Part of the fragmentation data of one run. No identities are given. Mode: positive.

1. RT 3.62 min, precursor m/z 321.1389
strong (>30%): 221.156 203.146 239.169 303.137
medium (5-30%): 113.092 285.120 185.132 81.069 143.087 161.137 126.094 135.082 93.069 133.104

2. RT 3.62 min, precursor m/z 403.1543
strong (>30%): 331.134 285.131 313.125
medium (5-30%): 332.131 210.095 403.154 401.215 144.012 116.018 265.178 383.232 388.226 365.153 184.100

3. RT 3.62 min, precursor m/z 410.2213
strong (>30%): 293.212 277.217 408.236 295.228 275.203 311.222 291.196 410.227 329.238 294.211 99.084 147.083
medium (5-30%): 377.204 279.128

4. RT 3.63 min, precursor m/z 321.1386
strong (>30%): 221.154 203.145 239.166 99.045
medium (5-30%): 119.088 126.022 175.150 185.134 161.098 159.118 117.059 303.125 137.058 305.178

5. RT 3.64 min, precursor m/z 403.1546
strong (>30%): 331.134 313.122 285.131
medium (5-30%): 332.138 210.098 162.022 403.154 116.018 283.195 383.249 230.121 228.110 212.104 401.212

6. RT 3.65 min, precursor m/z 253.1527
strong (>30%): 122.028 177.136 85.027 201.076 109.102 144.102
medium (5-30%): 123.082 83.085 237.152 163.112 162.117 219.146 107.087 133.104

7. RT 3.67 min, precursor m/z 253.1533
strong (>30%): 85.028 122.027 95.086 237.148 105.006 181.120
medium (5-30%): 195.096 142.086 81.071 235.139 244.144 139.056 162.024 189.074

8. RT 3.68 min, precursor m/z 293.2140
strong (>30%): 293.213 291.194 277.220
medium (5-30%): 151.111 275.204 97.105 107.089 276.204 229.200 145.103 125.061 163.106 162.026 274.184

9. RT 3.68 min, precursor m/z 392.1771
strong (>30%): 392.178 293.211 275.204 277.218
medium (5-30%): 239.168 265.146 123.082 253.153 122.029 120.085 295.220 147.081 81.071 95.084

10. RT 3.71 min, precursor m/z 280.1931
strong (>30%): 280.192 262.184
medium (5-30%): 234.185 136.077 162.029 179.132 126.022 95.087 217.757 122.064 263.198 206.110 164.126 177.121

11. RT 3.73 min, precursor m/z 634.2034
strong (>30%): 536.237 537.240
medium (5-30%): 554.247 632.308 500.215 501.215 538.240 618.238 213.127 619.233 631.346
weak (<5%): 539.244 519.234 129.107

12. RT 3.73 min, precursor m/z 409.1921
strong (>30%): 239.170 237.152 221.155 293.218 409.188 159.119
medium (5-30%): 275.199 310.245 373.200 328.251 222.155 391.214 390.165 209.155

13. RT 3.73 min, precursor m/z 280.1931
strong (>30%): 280.194
medium (5-30%): 126.021 262.186 274.161 263.171 162.026 116.019 93.073 122.060 234.192 144.063 179.135 163.073 186.131

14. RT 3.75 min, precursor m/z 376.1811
strong (>30%): 239.166 122.031 229.156 135.084 374.257 374.201 338.204 136.076 245.128 250.115 342.169 359.205 275.200 297.174

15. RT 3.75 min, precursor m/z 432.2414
strong (>30%): 432.245 116.074
medium (5-30%): 414.234 275.202 430.299 237.153 415.191 430.236 221.154 413.167 333.201 239.168 258.116 169.080

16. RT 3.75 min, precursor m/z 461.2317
strong (>30%): 461.230 325.204
medium (5-30%): 333.110 459.216 383.204 459.339 425.216 443.223 326.207 147.117 150.060 185.123 358.208 203.108

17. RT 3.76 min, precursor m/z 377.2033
strong (>30%): 239.170 362.199 359.197 116.072 191.147 360.212
medium (5-30%): 277.222 237.156 193.119 86.098 129.075 375.204 153.091 133.107

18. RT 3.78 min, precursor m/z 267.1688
strong (>30%): 83.085 198.155 250.168 85.028 206.030 95.085 220.131 109.099 252.101 267.172 122.025 227.140 249.169 207.103

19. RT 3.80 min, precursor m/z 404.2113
strong (>30%): 404.211 402.289 283.190 265.183
medium (5-30%): 386.205 130.052 153.092 99.083 288.122 388.215 209.099 168.085 402.250 147.083

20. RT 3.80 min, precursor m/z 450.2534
strong (>30%): 448.241 450.255 432.238 430.226 211.136 291.198
medium (5-30%): 294.220 122.030 434.253 414.230 309.205 193.122 193.063 433.239

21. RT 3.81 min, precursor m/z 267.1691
strong (>30%): 85.028 122.028 198.157 162.116 133.104 76.024 83.085 243.118 215.105 148.048 109.104 179.056
medium (5-30%): 251.204 107.085

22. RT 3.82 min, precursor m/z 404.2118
strong (>30%): 404.212 283.193
medium (5-30%): 402.289 265.182 130.049 388.216 402.240 384.191 116.073 81.070 359.177 289.182 147.081 127.075

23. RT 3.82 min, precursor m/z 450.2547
strong (>30%): 448.238 291.199 450.252 432.245 448.197 430.230
medium (5-30%): 125.097 309.206 414.225 193.123 413.226 293.201 431.240 447.315

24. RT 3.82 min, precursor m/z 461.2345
strong (>30%): 461.231
medium (5-30%): 150.060 325.203 86.097 443.224 120.083 459.206 459.176 242.123 442.251 183.103 265.182 175.056 147.080

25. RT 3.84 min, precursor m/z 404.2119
strong (>30%): 404.209 283.194 151.114 402.277 386.202 265.184
medium (5-30%): 165.089 272.103 86.096 181.087 266.191 402.202 340.197 116.070

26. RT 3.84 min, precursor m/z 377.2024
strong (>30%): 277.220 295.231 227.128 239.168 278.222 179.144 161.135 189.120
medium (5-30%): 119.084 133.102 359.165 359.194 151.111 357.166

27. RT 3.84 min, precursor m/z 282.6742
strong (>30%): 162.023
medium (5-30%): 144.014 265.183 116.016 230.154 263.166 85.027 245.158 249.193 231.157 267.170 273.117 151.112 281.137

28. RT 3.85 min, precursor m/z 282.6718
strong (>30%): 162.023
medium (5-30%): 144.015 274.159 116.016 85.028 163.023 164.022 265.177 230.157 162.118 76.021 258.173 189.165
weak (<5%): 83.085

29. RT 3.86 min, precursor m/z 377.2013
strong (>30%): 277.217 99.081 179.146 295.227
medium (5-30%): 375.193 239.168 358.171 171.105 259.216 107.084 95.053 116.070 362.200 359.188

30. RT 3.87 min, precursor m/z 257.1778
strong (>30%): 239.169 221.157 257.180 193.162
medium (5-30%): 240.170 194.161 125.059 127.112 221.131 175.156 195.154 197.156 115.111 168.102

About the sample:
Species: Mus musculus
Acquired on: maXis
Preparation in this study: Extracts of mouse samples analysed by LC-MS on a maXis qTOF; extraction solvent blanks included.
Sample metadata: model: MUP-uPA; genotype: Cd8a knockout
Data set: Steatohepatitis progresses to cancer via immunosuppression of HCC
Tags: HCC, NAFLD, NASH
Repository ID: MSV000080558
